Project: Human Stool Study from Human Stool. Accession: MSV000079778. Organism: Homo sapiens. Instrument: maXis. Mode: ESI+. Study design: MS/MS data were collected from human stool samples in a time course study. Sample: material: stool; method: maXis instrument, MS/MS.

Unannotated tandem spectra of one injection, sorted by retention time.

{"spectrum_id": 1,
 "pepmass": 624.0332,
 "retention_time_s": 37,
 "data": {"353.953": 2, "393.970": 5, "413.977": 2, "415.972": 3, "455.986": 4, "475.994": 4, "477.989": 6, "540.005": 12, "558.016": 4, "622.029": 100, "624.033": 3}}

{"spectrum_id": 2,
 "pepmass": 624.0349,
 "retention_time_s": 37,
 "data": {"393.969": 4, "413.977": 2, "415.971": 3, "455.987": 3, "475.994": 4, "477.988": 6, "540.006": 14, "558.016": 6, "622.029": 100, "624.034": 3}}

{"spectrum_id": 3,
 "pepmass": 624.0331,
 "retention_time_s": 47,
 "data": {"331.954": 2, "393.969": 3, "413.979": 3, "455.987": 4, "475.994": 4, "477.991": 5, "540.005": 15, "541.006": 2, "558.014": 5, "622.029": 100, "624.032": 2}}

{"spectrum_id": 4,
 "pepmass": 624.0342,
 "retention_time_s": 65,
 "data": {"331.955": 2, "393.970": 3, "413.978": 3, "415.972": 2, "455.986": 4, "475.991": 4, "477.989": 6, "540.005": 15, "541.009": 2, "558.017": 6, "622.029": 100, "624.034": 3}}

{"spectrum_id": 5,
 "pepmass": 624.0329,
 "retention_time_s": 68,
 "data": {"331.957": 2, "393.970": 3, "415.971": 3, "455.988": 3, "475.991": 4, "477.988": 6, "540.006": 13, "541.008": 2, "558.015": 5, "622.030": 100, "624.031": 3}}

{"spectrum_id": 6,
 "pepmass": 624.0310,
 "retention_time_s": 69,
 "data": {"331.952": 2, "393.971": 5, "413.976": 3, "455.985": 4, "475.993": 5, "477.990": 6, "540.006": 16, "558.015": 6, "622.029": 100, "624.035": 3}}

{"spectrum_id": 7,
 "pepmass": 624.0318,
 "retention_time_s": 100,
 "data": {"331.952": 3, "393.972": 3, "413.977": 3, "415.971": 3, "455.990": 5, "475.994": 4, "477.988": 5, "540.004": 14, "541.009": 3, "558.015": 4, "622.029": 100, "624.034": 3}}

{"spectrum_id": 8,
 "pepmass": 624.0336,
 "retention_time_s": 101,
 "data": {"289.943": 2, "331.955": 2, "351.962": 2, "393.970": 4, "413.976": 2, "415.968": 4, "455.986": 3, "475.992": 5, "477.989": 8, "540.007": 16, "541.007": 2, "558.016": 8, "622.030": 100, "624.034": 3}}

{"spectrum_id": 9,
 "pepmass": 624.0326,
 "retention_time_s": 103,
 "data": {"331.953": 2, "351.960": 2, "393.971": 3, "413.974": 3, "415.971": 3, "455.987": 3, "475.993": 3, "477.989": 7, "540.005": 14, "541.006": 2, "558.016": 6, "622.030": 100, "624.031": 3}}

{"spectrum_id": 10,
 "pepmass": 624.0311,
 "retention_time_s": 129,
 "data": {"331.953": 2, "393.971": 3, "415.971": 3, "455.989": 2, "475.994": 5, "477.988": 6, "540.007": 12, "558.016": 4, "622.029": 100, "624.036": 2}}

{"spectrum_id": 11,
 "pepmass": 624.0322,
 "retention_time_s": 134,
 "data": {"331.955": 2, "393.971": 3, "413.972": 3, "415.972": 3, "455.987": 3, "475.990": 4, "477.986": 4, "540.006": 14, "541.009": 2, "558.019": 3, "622.029": 100, "624.031": 3}}

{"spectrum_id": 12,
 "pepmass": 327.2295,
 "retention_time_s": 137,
 "data": {"106.083": 60, "114.092": 47, "148.080": 56, "149.098": 54, "170.975": 49, "175.106": 45, "193.938": 49, "195.074": 44, "199.127": 49, "215.098": 48, "216.930": 46, "227.112": 52, "245.080": 48, "250.150": 44, "251.119": 54, "256.165": 52, "285.068": 60, "303.119": 45, "305.067": 48, "310.167": 53, "312.322": 100, "327.227": 45}}

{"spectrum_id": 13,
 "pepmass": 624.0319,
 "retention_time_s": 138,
 "data": {"393.971": 4, "415.974": 2, "455.989": 3, "475.989": 2, "477.991": 4, "540.005": 13, "558.017": 6, "622.030": 100, "624.037": 4}}

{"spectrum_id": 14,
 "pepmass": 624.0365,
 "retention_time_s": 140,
 "data": {"351.959": 2, "393.972": 3, "413.974": 2, "415.972": 3, "455.986": 4, "457.988": 3, "475.996": 3, "477.990": 6, "540.004": 18, "541.005": 3, "558.015": 6, "622.029": 100, "624.033": 4}}

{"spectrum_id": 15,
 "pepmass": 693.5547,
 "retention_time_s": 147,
 "data": {"131.044": 6, "242.105": 6, "285.303": 6, "309.289": 12, "321.239": 9, "326.299": 28, "340.316": 7, "374.178": 7, "401.191": 6, "410.316": 6, "431.767": 6, "448.002": 6, "451.307": 6, "462.100": 6, "473.173": 6, "490.120": 6, "534.597": 6, "543.543": 7, "552.533": 100, "553.536": 48, "555.533": 6, "601.259": 6}}

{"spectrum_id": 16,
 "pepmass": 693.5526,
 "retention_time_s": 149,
 "data": {"128.103": 8, "162.044": 9, "173.025": 9, "200.958": 8, "280.292": 11, "296.706": 9, "308.298": 9, "315.196": 9, "316.191": 9, "326.312": 19, "369.193": 9, "383.208": 9, "385.284": 10, "418.320": 9, "430.242": 8, "491.019": 9, "534.514": 10, "552.344": 9, "552.533": 100, "553.539": 48, "554.542": 10, "691.597": 13}}

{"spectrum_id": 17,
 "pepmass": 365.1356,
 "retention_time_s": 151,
 "data": {"61.035": 9, "98.010": 11, "116.985": 9, "121.024": 9, "131.002": 9, "134.116": 12, "152.992": 9, "164.121": 10, "165.151": 10, "175.000": 11, "188.017": 10, "192.152": 11, "200.032": 9, "201.045": 11, "203.028": 11, "205.090": 9, "219.034": 9, "237.215": 10, "243.099": 10, "269.157": 9, "363.237": 11, "365.135": 100}}

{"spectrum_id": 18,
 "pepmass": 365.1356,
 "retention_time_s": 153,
 "data": {"95.086": 14, "109.105": 15, "126.969": 12, "133.006": 16, "135.114": 12, "149.132": 22, "156.986": 13, "159.012": 12, "181.026": 12, "182.146": 13, "183.003": 12, "187.026": 17, "215.183": 12, "223.099": 14, "235.098": 14, "281.128": 13, "323.136": 18, "323.158": 24, "325.211": 37, "326.217": 12, "327.236": 18, "365.137": 100}}

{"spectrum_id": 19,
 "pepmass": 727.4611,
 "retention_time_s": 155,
 "data": {"99.105": 8, "117.961": 8, "186.078": 12, "195.009": 8, "205.016": 8, "245.217": 8, "285.179": 8, "301.137": 17, "314.988": 8, "325.206": 9, "373.368": 8, "409.339": 12, "419.220": 10, "438.199": 9, "448.836": 8, "552.534": 9, "571.068": 9, "601.142": 8, "647.175": 8, "679.284": 9, "705.868": 8, "727.461": 100}}

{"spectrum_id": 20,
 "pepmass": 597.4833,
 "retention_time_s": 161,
 "data": {"85.986": 11, "135.119": 10, "177.108": 15, "216.977": 10, "247.245": 11, "259.053": 11, "265.249": 11, "281.250": 14, "299.261": 33, "301.138": 34, "301.214": 18, "302.220": 17, "312.303": 16, "321.238": 70, "322.247": 17, "327.228": 77, "328.234": 21, "343.227": 10, "346.311": 10, "589.696": 10, "595.378": 24, "597.482": 100}}

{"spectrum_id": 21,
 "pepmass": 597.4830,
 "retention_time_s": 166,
 "data": {"121.035": 8, "147.118": 7, "150.019": 7, "181.125": 7, "213.193": 7, "264.278": 7, "291.227": 8, "297.240": 25, "301.213": 13, "302.216": 8, "311.257": 14, "311.306": 7, "312.336": 7, "319.258": 11, "321.235": 23, "327.231": 45, "328.224": 14, "354.942": 7, "595.279": 8, "595.382": 11, "595.547": 7, "597.486": 100}}

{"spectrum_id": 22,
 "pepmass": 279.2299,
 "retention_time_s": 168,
 "data": {"95.096": 12, "98.094": 10, "111.080": 10, "121.029": 26, "135.113": 9, "138.076": 10, "147.111": 9, "149.022": 100, "150.026": 22, "150.082": 10, "176.984": 10, "191.865": 10, "201.043": 11, "208.129": 9, "212.987": 10, "221.042": 9, "221.131": 11, "240.268": 16, "248.117": 10, "259.203": 11, "261.175": 10, "263.128": 10}}

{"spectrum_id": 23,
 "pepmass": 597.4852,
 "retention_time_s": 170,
 "data": {"105.071": 3, "159.047": 3, "161.109": 3, "173.120": 4, "220.900": 3, "247.213": 3, "249.170": 3, "275.042": 3, "281.238": 3, "301.214": 22, "303.223": 4, "319.257": 14, "325.206": 3, "327.230": 5, "361.151": 3, "373.232": 3, "523.067": 3, "551.450": 3, "552.549": 4, "594.587": 3, "595.385": 3, "597.484": 100}}

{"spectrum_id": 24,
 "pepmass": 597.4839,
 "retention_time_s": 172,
 "data": {"175.095": 3, "184.078": 3, "218.196": 3, "241.181": 3, "294.096": 3, "294.331": 3, "301.143": 3, "301.214": 11, "302.215": 5, "303.225": 3, "312.323": 3, "319.260": 10, "321.942": 2, "326.225": 3, "327.221": 4, "329.244": 3, "339.182": 3, "343.206": 3, "401.160": 3, "561.494": 2, "595.316": 3, "597.482": 100}}

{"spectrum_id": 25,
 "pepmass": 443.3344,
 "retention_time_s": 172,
 "data": {"97.107": 6, "110.104": 6, "135.978": 7, "153.093": 6, "167.131": 9, "169.962": 6, "210.043": 9, "224.055": 8, "230.093": 6, "254.149": 7, "308.142": 6, "323.230": 6, "327.231": 18, "342.684": 7, "350.172": 6, "353.251": 7, "363.160": 6, "390.321": 7, "413.087": 6, "440.849": 7, "441.306": 10, "443.333": 100}}

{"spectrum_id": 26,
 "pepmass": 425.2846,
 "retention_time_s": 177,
 "data": {"72.054": 8, "95.082": 7, "119.085": 7, "133.846": 7, "164.998": 8, "165.090": 8, "168.982": 7, "171.001": 11, "174.985": 9, "176.993": 8, "185.008": 15, "185.043": 13, "189.003": 11, "196.954": 8, "200.997": 11, "220.212": 8, "290.056": 7, "301.143": 10, "345.800": 8, "395.993": 7, "412.477": 7, "425.288": 100}}

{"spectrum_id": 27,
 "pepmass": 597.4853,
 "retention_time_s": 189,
 "data": {"111.116": 1, "119.090": 1, "126.104": 1, "153.004": 1, "153.159": 1, "187.039": 1, "232.006": 1, "294.316": 1, "301.212": 16, "301.255": 2, "302.217": 4, "303.143": 1, "312.325": 1, "317.243": 2, "319.259": 12, "320.256": 3, "341.981": 1, "371.197": 1, "507.267": 1, "524.919": 1, "595.497": 3, "597.484": 100}}

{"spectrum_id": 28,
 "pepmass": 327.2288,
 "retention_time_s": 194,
 "data": {"100.954": 25, "115.963": 34, "118.968": 19, "193.886": 19, "210.880": 30, "215.891": 48, "216.892": 21, "217.884": 17, "222.863": 17, "228.896": 18, "230.870": 31, "230.891": 22, "231.870": 19, "232.856": 17, "233.898": 39, "235.898": 22, "238.882": 16, "256.886": 23, "261.890": 25, "263.895": 20, "283.902": 18, "327.230": 100}}

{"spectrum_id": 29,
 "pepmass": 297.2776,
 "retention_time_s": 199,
 "data": {"95.094": 15, "115.965": 51, "117.960": 100, "119.955": 32, "123.117": 25, "130.088": 10, "133.975": 19, "135.080": 11, "136.969": 15, "158.108": 11, "189.010": 17, "202.865": 16, "210.881": 17, "215.887": 22, "217.885": 12, "228.891": 15, "230.888": 27, "231.951": 13, "233.898": 41, "234.901": 23, "235.898": 14, "251.908": 14}}

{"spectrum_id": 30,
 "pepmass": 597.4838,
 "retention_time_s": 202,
 "data": {"161.978": 8, "213.126": 9, "242.928": 7, "242.984": 9, "247.244": 8, "274.920": 7, "299.293": 8, "301.215": 21, "375.749": 8, "375.984": 7, "387.902": 8, "392.787": 8, "407.105": 10, "432.318": 7, "436.689": 8, "437.230": 7, "461.835": 9, "484.668": 8, "497.829": 8, "503.152": 7, "510.667": 15, "597.483": 100}}

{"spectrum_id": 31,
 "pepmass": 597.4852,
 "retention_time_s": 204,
 "data": {"155.064": 13, "163.073": 11, "194.945": 11, "209.016": 11, "229.000": 12, "235.147": 11, "266.298": 12, "301.215": 24, "312.325": 12, "313.350": 12, "319.272": 12, "328.833": 13, "351.818": 15, "366.079": 12, "369.957": 11, "385.744": 11, "401.876": 12, "408.117": 12, "414.454": 13, "467.655": 12, "531.410": 11, "597.480": 100}}

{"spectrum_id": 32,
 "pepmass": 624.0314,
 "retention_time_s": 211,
 "data": {"331.951": 2, "351.956": 3, "393.971": 4, "413.978": 2, "455.987": 4, "475.993": 4, "477.989": 8, "540.007": 15, "541.010": 2, "558.018": 4, "622.030": 100, "624.030": 5}}

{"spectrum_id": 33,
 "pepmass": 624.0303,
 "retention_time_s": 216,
 "data": {"289.941": 3, "331.955": 4, "393.969": 6, "413.978": 4, "415.974": 3, "455.984": 4, "457.976": 2, "475.997": 8, "476.988": 2, "477.989": 7, "540.006": 16, "541.006": 4, "558.012": 6, "622.029": 100, "624.029": 3}}

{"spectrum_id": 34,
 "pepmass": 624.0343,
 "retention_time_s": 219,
 "data": {"393.971": 4, "413.973": 4, "415.976": 4, "455.984": 4, "475.993": 5, "477.989": 6, "540.007": 17, "541.007": 2, "558.014": 6, "622.030": 100, "624.032": 3}}

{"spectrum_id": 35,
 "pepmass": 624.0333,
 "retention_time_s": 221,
 "data": {"289.943": 2, "331.954": 3, "393.969": 4, "413.978": 3, "455.988": 5, "475.993": 3, "477.990": 7, "540.004": 18, "541.007": 2, "558.017": 5, "622.029": 100, "624.036": 3}}

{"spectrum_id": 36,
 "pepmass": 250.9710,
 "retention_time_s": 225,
 "data": {"72.085": 12, "99.984": 10, "108.082": 10, "113.965": 32, "115.959": 100, "116.963": 10, "117.957": 14, "126.927": 11, "133.969": 42, "137.887": 11, "137.964": 10, "138.956": 10, "140.912": 11, "146.081": 10, "155.984": 11, "159.034": 10, "180.919": 11, "188.879": 11, "202.870": 10, "203.880": 15, "224.927": 11, "227.897": 10}}

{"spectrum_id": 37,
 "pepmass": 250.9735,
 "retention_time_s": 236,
 "data": {"44.951": 11, "86.019": 9, "100.990": 9, "107.051": 9, "113.964": 20, "114.964": 12, "115.959": 100, "117.959": 12, "119.088": 9, "128.891": 14, "132.095": 9, "133.970": 80, "134.975": 19, "144.957": 9, "163.106": 10, "167.919": 9, "169.923": 9, "186.936": 10, "188.971": 12, "206.982": 9, "210.886": 10, "210.932": 13}}

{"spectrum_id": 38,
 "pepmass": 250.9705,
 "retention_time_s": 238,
 "data": {"94.960": 7, "97.988": 8, "107.933": 8, "108.968": 7, "113.966": 12, "114.962": 11, "115.959": 100, "117.961": 16, "119.962": 7, "129.072": 7, "132.974": 22, "133.968": 57, "135.970": 7, "146.911": 6, "156.977": 7, "168.926": 7, "190.870": 10, "198.872": 9, "203.887": 7, "220.888": 7, "225.861": 7, "227.953": 11}}

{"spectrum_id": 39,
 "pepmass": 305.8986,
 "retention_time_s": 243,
 "data": {"127.862": 37, "128.871": 24, "129.879": 22, "143.858": 22, "146.880": 25, "172.861": 62, "173.869": 58, "177.862": 28, "179.878": 25, "180.887": 18, "187.863": 25, "190.874": 86, "200.869": 31, "203.878": 18, "208.882": 100, "217.859": 45, "226.892": 70, "227.899": 20, "235.871": 28, "236.878": 22, "253.885": 46, "264.872": 18}}

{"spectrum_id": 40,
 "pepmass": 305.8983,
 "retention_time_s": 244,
 "data": {"127.863": 36, "156.877": 22, "162.879": 38, "172.863": 50, "173.869": 27, "177.866": 24, "179.879": 22, "188.871": 22, "189.879": 19, "190.873": 58, "202.868": 35, "204.894": 20, "208.882": 100, "209.883": 24, "213.882": 19, "218.867": 18, "226.892": 99, "235.871": 39, "236.874": 21, "246.859": 39, "253.876": 47, "264.872": 24}}

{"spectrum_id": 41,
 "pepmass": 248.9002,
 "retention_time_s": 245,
 "data": {"80.107": 5, "113.964": 12, "114.968": 5, "115.959": 100, "116.963": 10, "117.956": 5, "125.090": 5, "128.885": 5, "131.931": 5, "131.975": 9, "133.969": 18, "146.882": 5, "152.974": 6, "167.918": 5, "168.925": 5, "179.914": 5, "184.933": 5, "192.107": 5, "202.999": 5, "209.037": 5, "213.114": 6, "231.966": 5}}

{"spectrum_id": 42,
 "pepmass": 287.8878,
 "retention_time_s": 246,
 "data": {"113.965": 26, "120.090": 14, "128.870": 24, "156.865": 16, "157.902": 12, "162.877": 14, "171.862": 11, "172.861": 38, "174.898": 23, "176.814": 12, "178.866": 14, "180.889": 13, "190.872": 100, "192.912": 29, "198.894": 15, "200.872": 12, "201.861": 12, "208.881": 44, "218.868": 14, "226.893": 37, "227.891": 15, "228.891": 18}}

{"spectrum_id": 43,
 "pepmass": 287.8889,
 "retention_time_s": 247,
 "data": {"97.968": 20, "97.987": 13, "107.061": 13, "144.867": 14, "152.941": 18, "170.857": 14, "172.864": 56, "173.868": 16, "174.898": 18, "180.884": 16, "188.887": 17, "190.871": 61, "192.868": 14, "198.895": 14, "200.865": 33, "202.873": 18, "208.882": 100, "218.865": 17, "219.890": 17, "226.892": 53, "228.876": 28, "263.873": 14}}

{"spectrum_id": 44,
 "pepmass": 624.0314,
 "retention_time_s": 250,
 "data": {"289.943": 2, "331.953": 3, "393.969": 5, "413.976": 4, "415.971": 3, "455.987": 5, "475.991": 5, "477.988": 8, "540.005": 15, "541.010": 2, "558.017": 5, "622.029": 100, "624.033": 5}}

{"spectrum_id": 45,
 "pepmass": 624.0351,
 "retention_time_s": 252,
 "data": {"289.945": 2, "331.953": 2, "393.969": 4, "413.974": 3, "415.970": 2, "455.986": 4, "475.994": 4, "477.990": 7, "540.006": 15, "541.005": 2, "558.015": 5, "622.029": 100, "624.032": 3}}

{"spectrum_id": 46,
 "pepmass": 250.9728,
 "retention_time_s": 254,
 "data": {"97.992": 14, "98.986": 5, "103.056": 5, "108.885": 5, "113.962": 7, "115.959": 100, "116.961": 9, "117.986": 5, "133.842": 5, "133.970": 47, "134.970": 9, "135.982": 5, "136.005": 9, "151.981": 6, "158.897": 5, "168.896": 5, "169.028": 5, "174.903": 8, "207.897": 5, "226.893": 5, "226.959": 5, "245.902": 5}}

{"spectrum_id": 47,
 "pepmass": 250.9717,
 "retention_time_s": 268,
 "data": {"72.945": 8, "97.993": 16, "99.988": 23, "113.961": 12, "114.965": 11, "115.959": 100, "117.963": 14, "117.999": 15, "130.996": 7, "133.970": 42, "133.996": 8, "134.973": 15, "135.975": 11, "146.098": 9, "158.854": 8, "170.960": 14, "201.081": 8, "203.000": 7, "203.937": 7, "206.933": 7, "206.979": 8, "208.913": 7}}

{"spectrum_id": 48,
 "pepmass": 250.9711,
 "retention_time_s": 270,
 "data": {"98.004": 7, "113.961": 11, "115.959": 100, "117.997": 8, "133.970": 52, "135.084": 7, "147.056": 7, "149.948": 7, "152.940": 7, "152.957": 7, "157.876": 7, "165.956": 7, "170.961": 11, "179.907": 7, "180.946": 8, "182.930": 9, "190.080": 7, "203.936": 10, "208.858": 6, "208.948": 8, "209.123": 7, "226.950": 7}}

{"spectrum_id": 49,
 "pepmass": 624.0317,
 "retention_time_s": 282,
 "data": {"331.953": 2, "393.971": 4, "413.975": 2, "415.975": 3, "455.987": 2, "475.992": 3, "477.989": 5, "540.004": 16, "541.009": 2, "558.017": 5, "622.029": 100, "624.034": 2}}

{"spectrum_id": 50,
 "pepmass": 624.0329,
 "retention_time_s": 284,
 "data": {"331.954": 2, "351.960": 2, "393.971": 4, "413.976": 3, "415.971": 2, "455.987": 4, "475.991": 4, "477.987": 6, "540.006": 16, "558.015": 5, "622.029": 100, "624.032": 3}}

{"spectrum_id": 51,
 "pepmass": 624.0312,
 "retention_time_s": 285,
 "data": {"331.954": 3, "393.971": 4, "413.977": 3, "415.971": 2, "455.990": 3, "475.991": 3, "477.990": 6, "540.005": 15, "541.006": 2, "558.016": 5, "622.029": 100, "624.032": 3}}

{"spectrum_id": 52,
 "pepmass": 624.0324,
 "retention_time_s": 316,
 "data": {"331.954": 2, "393.972": 4, "413.979": 4, "415.974": 3, "455.987": 6, "475.995": 4, "477.988": 8, "540.007": 18, "541.007": 3, "558.016": 5, "622.029": 100, "624.032": 3}}

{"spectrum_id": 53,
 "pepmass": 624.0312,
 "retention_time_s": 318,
 "data": {"289.943": 2, "331.953": 2, "393.969": 5, "455.987": 2, "475.992": 4, "477.988": 6, "540.005": 14, "558.016": 7, "622.030": 100, "624.032": 3}}

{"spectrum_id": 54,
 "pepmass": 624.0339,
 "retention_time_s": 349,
 "data": {"331.954": 3, "393.971": 5, "413.978": 2, "415.973": 3, "455.986": 3, "475.993": 2, "477.990": 6, "540.006": 14, "541.007": 2, "558.017": 5, "622.030": 100, "624.033": 4}}

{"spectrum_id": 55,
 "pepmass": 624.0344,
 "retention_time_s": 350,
 "data": {"351.958": 2, "393.969": 3, "413.975": 2, "415.970": 3, "455.987": 3, "475.992": 3, "477.990": 6, "540.006": 11, "558.017": 5, "622.029": 100, "624.038": 4}}

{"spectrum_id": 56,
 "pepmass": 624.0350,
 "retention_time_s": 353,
 "data": {"331.953": 2, "393.971": 4, "455.992": 3, "475.992": 3, "477.988": 6, "540.006": 14, "541.008": 2, "558.016": 5, "622.029": 100, "624.039": 3}}

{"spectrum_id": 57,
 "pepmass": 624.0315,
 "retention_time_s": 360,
 "data": {"331.956": 3, "393.974": 5, "413.976": 2, "455.985": 2, "475.993": 3, "477.990": 6, "540.007": 15, "558.016": 4, "622.030": 100, "624.034": 2}}

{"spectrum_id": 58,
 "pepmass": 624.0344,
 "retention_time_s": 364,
 "data": {"331.952": 3, "351.959": 2, "353.952": 2, "393.970": 5, "413.975": 2, "415.972": 3, "455.983": 3, "475.993": 4, "477.989": 7, "540.007": 15, "558.018": 4, "622.029": 100, "624.033": 4}}

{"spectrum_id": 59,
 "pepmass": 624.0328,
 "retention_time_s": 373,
 "data": {"289.941": 3, "331.951": 2, "393.970": 3, "413.973": 3, "455.987": 3, "475.993": 4, "477.992": 5, "540.006": 14, "558.015": 5, "622.029": 100, "624.030": 4}}

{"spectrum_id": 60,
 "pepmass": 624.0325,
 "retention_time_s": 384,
 "data": {"331.953": 2, "351.958": 2, "393.971": 4, "413.978": 5, "455.988": 4, "475.995": 3, "477.987": 5, "540.004": 16, "558.012": 5, "622.029": 100, "622.124": 3, "624.033": 2}}
